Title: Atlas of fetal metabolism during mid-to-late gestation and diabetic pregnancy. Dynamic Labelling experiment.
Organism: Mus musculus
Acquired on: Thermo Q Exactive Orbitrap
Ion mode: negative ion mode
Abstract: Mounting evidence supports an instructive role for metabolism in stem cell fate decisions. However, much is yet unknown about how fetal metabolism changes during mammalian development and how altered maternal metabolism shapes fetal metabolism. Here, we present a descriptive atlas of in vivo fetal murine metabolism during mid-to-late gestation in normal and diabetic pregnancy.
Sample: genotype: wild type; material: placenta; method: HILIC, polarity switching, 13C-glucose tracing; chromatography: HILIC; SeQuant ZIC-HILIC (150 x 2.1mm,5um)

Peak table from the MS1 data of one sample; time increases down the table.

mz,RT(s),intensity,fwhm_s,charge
608.7877,924,2.0e4,33,-
853.7047,924,1.8e4,27,-
113.0343,924,1.3e4,190,-
163.1116,924,1.1e4,110,-
758.7513,927,1.7e5,30,-
864.7156,927,1.2e5,27,-
453.8490,927,9.5e4,27,-
595.8159,927,6.6e4,37,-
560.3140,927,6.1e4,24,2
792.2387,927,6.0e4,21,2
772.2425,927,5.3e4,21,-
701.7801,927,4.9e4,30,-
719.0935,927,3.2e4,14,-
386.8797,927,2.2e4,43,-
132.0554,927,2.1e4,20,-
498.8526,927,1.4e4,40,-
791.7373,931,2.7e5,24,1
873.3754,931,1.8e5,17,-
950.6830,931,1.6e5,21,-
983.6690,931,1.4e5,21,1
789.4017,931,1.3e5,17,-
754.0798,931,1.2e5,17,-
526.8267,931,1.2e5,27,-
683.4373,931,1.2e5,21,-
767.4113,931,1.1e5,17,-
401.3686,931,1.1e5,30,-
555.8238,931,9.6e4,34,-
633.2928,931,9.1e4,24,2
348.3865,931,8.5e4,30,2
732.0896,931,8.5e4,17,-
368.3826,931,7.9e4,27,2
719.2607,931,7.3e4,24,2
767.7494,931,7.3e4,17,-
696.7682,931,6.5e4,17,-
895.6999,931,5.0e4,17,3
91.6375,931,4.7e4,17,-
922.1972,931,4.5e4,17,-
979.3406,931,4.4e4,17,-
803.0677,931,4.2e4,17,-
732.4245,931,4.1e4,17,-
